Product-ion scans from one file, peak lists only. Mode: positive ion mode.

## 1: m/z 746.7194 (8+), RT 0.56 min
Big peaks, > 25 % | 597.4307, 637.1057, 673.2058, 761.4280, 1127.6361, 1364.6506, 1730.1403, 1832.1997

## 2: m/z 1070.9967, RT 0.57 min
Big peaks, > 25 % | 437.2178, 457.5945, 615.8160, 896.4192, 998.2424

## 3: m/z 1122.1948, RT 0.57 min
Big peaks, > 25 % | 724.6107, 803.5518

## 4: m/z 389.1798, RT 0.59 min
Big peaks, > 25 % | 214.0064, 258.1094, 271.9649, 273.9615
Mid-size peaks, 5–25 % | 104.1068, 110.1051, 125.0808, 133.8221, 176.0414, 177.0254, 242.0018, 267.1547, 272.9669, 294.2400, 299.6973, 352.1209
Small peaks, ≤ 5 % | 66.9608, 67.9799

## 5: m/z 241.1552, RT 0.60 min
Big peaks, > 25 % | 241.1548
Small peaks, ≤ 5 % | 58.0655, 62.9821, 104.0085, 199.9922

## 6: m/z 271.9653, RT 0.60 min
Big peaks, > 25 % | 214.0064
Mid-size peaks, 5–25 % | 271.9650
Small peaks, ≤ 5 % | 135.9773

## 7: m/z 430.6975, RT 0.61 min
Big peaks, > 25 % | 90.9767, 158.9642, 226.9516

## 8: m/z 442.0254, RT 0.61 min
Big peaks, > 25 % | 374.0372

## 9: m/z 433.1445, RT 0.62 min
Big peaks, > 25 % | 104.1071, 229.9807, 280.0926
Mid-size peaks, 5–25 % | 90.9766, 112.8960, 158.9644, 198.9745, 221.0182, 226.9517, 228.9570, 297.9684, 374.0367, 375.0403
Small peaks, ≤ 5 % | 160.9695, 176.0408, 214.0087, 228.0379, 247.9680, 260.8449, 433.1438

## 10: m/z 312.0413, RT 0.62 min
Big peaks, > 25 % | 176.0412, 176.0657, 184.9377, 244.0113
Mid-size peaks, 5–25 % | 164.9301, 168.9639, 176.0088, 176.0291, 186.9122, 228.0375, 244.8702
Small peaks, ≤ 5 % | 214.0063

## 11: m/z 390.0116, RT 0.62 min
Big peaks, > 25 % | 390.0115
Mid-size peaks, 5–25 % | 254.9004
Small peaks, ≤ 5 % | 50.0189, 51.0515, 104.1075, 117.1553, 170.1780, 193.9729, 206.0560, 207.0595, 243.8535, 249.0379

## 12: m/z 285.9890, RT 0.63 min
Big peaks, > 25 % | 149.9933, 150.0138, 168.9639, 228.0376
Mid-size peaks, 5–25 % | 226.9224
Small peaks, ≤ 5 % | 120.0035, 160.0345, 190.9458

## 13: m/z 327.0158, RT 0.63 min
Big peaks, > 25 % | 122.9245, 191.0405
Mid-size peaks, 5–25 % | 180.9041, 191.0771
Small peaks, ≤ 5 % | 106.9509, 190.9127

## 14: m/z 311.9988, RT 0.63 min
Big peaks, > 25 % | 176.0659, 184.9379, 228.0373, 244.0114
Mid-size peaks, 5–25 % | 164.9303, 168.9639, 176.0089, 176.0290, 176.0412
Small peaks, ≤ 5 % | 86.0966, 214.0064, 244.8705, 252.9255, 311.9991

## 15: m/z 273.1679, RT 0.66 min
Big peaks, > 25 % | 273.1672
Mid-size peaks, 5–25 % | 273.1326

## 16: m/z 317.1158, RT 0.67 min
Big peaks, > 25 % | 180.9041, 196.8777
Mid-size peaks, 5–25 % | 79.9128, 127.0883, 168.9641, 202.8860, 220.8967, 228.0376, 270.8732, 298.8275

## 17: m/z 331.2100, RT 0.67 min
Big peaks, > 25 % | 331.2092
Small peaks, ≤ 5 % | 51.9163, 57.9440, 86.9673, 98.9845, 168.1376, 202.0331, 219.0827, 314.0514

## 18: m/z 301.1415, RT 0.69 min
Big peaks, > 25 % | 180.9040, 301.1401
Mid-size peaks, 5–25 % | 282.8513
Small peaks, ≤ 5 % | 164.9303, 186.9104, 210.1622, 271.9968

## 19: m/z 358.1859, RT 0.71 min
Big peaks, > 25 % | 184.0735
Mid-size peaks, 5–25 % | 175.1191

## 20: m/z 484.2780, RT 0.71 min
Big peaks, > 25 % | 484.2770
Mid-size peaks, 5–25 % | 351.2390
Small peaks, ≤ 5 % | 90.9754, 107.8780, 123.9229, 170.9916, 206.2062, 269.0865, 443.8283

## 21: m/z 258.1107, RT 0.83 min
Big peaks, > 25 % | 104.1071, 258.1107
Small peaks, ≤ 5 % | 184.0729

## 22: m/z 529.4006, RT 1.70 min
Big peaks, > 25 % | 184.0735

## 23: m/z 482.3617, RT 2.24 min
Big peaks, > 25 % | 104.1071, 384.8295
Mid-size peaks, 5–25 % | 283.1751, 366.8210, 482.3597
Small peaks, ≤ 5 % | 275.7220, 320.3037, 343.0510

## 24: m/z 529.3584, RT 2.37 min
Big peaks, > 25 % | 122.0713
Mid-size peaks, 5–25 % | 408.2913

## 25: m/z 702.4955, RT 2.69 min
Big peaks, > 25 % | 55.0147, 55.7775, 76.6519, 77.5929, 81.1227, 85.0845, 91.3742, 93.4251, 120.6187

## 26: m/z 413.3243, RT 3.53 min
Big peaks, > 25 % | 413.3227
Small peaks, ≤ 5 % | 66.9769, 122.0644, 213.1469, 275.0837, 292.8732

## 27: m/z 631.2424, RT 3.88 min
Big peaks, > 25 % | 164.9205, 262.8974
Small peaks, ≤ 5 % | 57.8920, 175.0637, 175.8281, 327.3647, 401.0472, 528.2050, 597.5510

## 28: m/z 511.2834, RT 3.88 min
Big peaks, > 25 % | 142.9387

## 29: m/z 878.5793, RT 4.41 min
Big peaks, > 25 % | 415.1761, 471.2372, 527.2974, 581.2384
Mid-size peaks, 5–25 % | 73.9511, 544.9010, 675.3564

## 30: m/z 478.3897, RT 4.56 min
Big peaks, > 25 % | 88.1122
Mid-size peaks, 5–25 % | 91.3677
Small peaks, ≤ 5 % | 53.0952, 57.1467, 66.6608, 92.3488

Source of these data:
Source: Homo sapiens
Instrument: Thermo Q Exactive Orbitrap
Method: positive polarity, reversed-phase C18
Material: LNCaP AI cells
Strain: LNCaP AI
Extract: butanol-methanol (1:1)
Run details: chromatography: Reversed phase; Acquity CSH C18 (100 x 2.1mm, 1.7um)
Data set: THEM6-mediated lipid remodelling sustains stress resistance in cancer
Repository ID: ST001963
